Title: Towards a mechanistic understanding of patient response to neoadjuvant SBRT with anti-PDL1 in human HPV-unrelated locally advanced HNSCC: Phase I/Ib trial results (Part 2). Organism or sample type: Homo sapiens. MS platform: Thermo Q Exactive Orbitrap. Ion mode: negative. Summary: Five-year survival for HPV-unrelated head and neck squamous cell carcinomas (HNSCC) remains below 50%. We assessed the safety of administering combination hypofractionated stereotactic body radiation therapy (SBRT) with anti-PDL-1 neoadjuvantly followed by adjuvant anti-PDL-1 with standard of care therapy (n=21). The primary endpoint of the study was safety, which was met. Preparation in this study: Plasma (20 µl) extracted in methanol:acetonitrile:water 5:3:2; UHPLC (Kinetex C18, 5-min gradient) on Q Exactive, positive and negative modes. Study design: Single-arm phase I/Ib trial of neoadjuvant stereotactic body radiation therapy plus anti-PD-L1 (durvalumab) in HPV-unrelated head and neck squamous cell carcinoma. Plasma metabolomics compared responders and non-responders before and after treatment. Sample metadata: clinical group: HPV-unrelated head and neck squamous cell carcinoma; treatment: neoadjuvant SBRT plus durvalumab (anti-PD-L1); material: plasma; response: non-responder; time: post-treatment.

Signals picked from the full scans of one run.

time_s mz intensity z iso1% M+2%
38 96.968 5.2e6 - - -
38 146.045 2.3e6 - - -
38 393.006 1.5e6 - - -
38 351.021 1.4e6 - - -
38 357.029 1.2e6 - - -
38 78.957 8.6e5 - - -
38 195.050 7.3e5 - - -
38 203.067 6.0e5 - - -
38 414.988 5.1e5 - - -
38 165.039 3.1e5 - - -
38 154.011 2.3e5 - - -
38 196.842 7.1e5 - - -
38 154.927 6.2e5 - - -
38 239.016 4.5e5 - - -
38 198.839 4.3e5 - - -
38 199.969 3.4e5 - - -
39 92.926 4.7e7 - - -
39 94.924 3.2e7 - - -
39 96.921 5.5e6 - - -
39 268.801 5.5e6 - - -
39 284.775 3.8e6 - - -
39 288.778 3.8e6 - - -
39 150.885 3.7e6 - - -
39 152.883 3.7e6 - - -
39 270.798 3.4e6 - - -
39 266.804 3.3e6 - - -
39 286.772 2.5e6 - - -
39 282.778 2.4e6 - - -
39 210.842 2.3e6 - - -
39 208.845 1.7e6 - - -
39 278.830 1.3e6 - - -
39 300.749 1.2e6 - - -
39 226.816 1.2e6 - - -
39 290.775 1.2e6 - - -
39 154.880 1.1e6 - - -
39 212.839 1.1e6 - - -
39 272.795 1.1e6 - - -
39 276.833 1.0e6 - - -
39 302.746 8.8e5 - - -
39 326.759 8.3e5 - - -
39 224.819 7.8e5 - - -
39 342.733 7.6e5 - - -
39 344.730 7.5e5 - - -
39 298.752 6.7e5 - - -
39 280.827 6.4e5 - - -
39 168.857 5.7e5 - - -
39 400.692 5.0e5 - - -
39 358.707 4.9e5 - - -
39 401.953 2.5e5 - - -
39 343.995 1.6e7 1 11 2
39 146.982 1.1e7 - - -
39 108.901 6.4e6 - - -
39 201.037 4.4e6 - - -
39 110.898 4.3e6 - - -
39 148.979 3.5e6 - - -
39 342.000 9.9e5 - - -
39 294.804 9.7e5 - - -
39 292.807 8.5e5 - - -
39 218.873 8.3e5 - - -
39 220.871 7.9e5 - - -
39 160.914 6.3e5 - - -
39 288.859 5.3e5 - - -
39 228.902 5.2e5 - - -
39 308.819 5.0e5 - - -
39 286.862 4.9e5 - - -
39 162.911 4.7e5 - - -
39 304.832 4.1e5 - - -
39 234.848 4.0e5 - - -
39 302.835 4.0e5 - - -
39 300.877 3.8e5 - - -
39 236.845 3.6e5 - - -
39 302.874 3.5e5 - - -
39 232.889 3.0e5 - - -
39 222.868 2.9e5 - - -
39 318.848 2.8e5 - - -
39 234.886 2.8e5 - - -
39 89.023 6.3e7 1 3 -
39 102.955 1.3e7 1 1 34
39 116.971 9.2e6 1 2 33
39 157.011 5.0e6 1 4 -
39 80.915 1.5e6 - - -
39 78.917 1.3e6 - - -
39 203.020 8.9e5 - - -
39 242.918 4.7e5 - - -
39 162.956 4.5e5 - - -
39 230.899 3.2e5 - - -
39 316.851 2.8e5 - - -
39 324.922 2.8e5 - - -
39 310.906 2.5e5 - - -
39 174.930 2.5e5 - - -
39 244.915 2.5e5 - - -
39 205.017 2.5e5 - - -
39 326.880 2.4e5 - - -
39 296.890 2.3e5 - - -
39 258.892 2.3e5 - - -
39 256.934 2.2e5 - - -
39 244.877 2.0e5 - - -
39 246.874 1.8e5 - - -
39 312.903 1.8e5 - - -
40 215.032 2.3e7 1 6 33
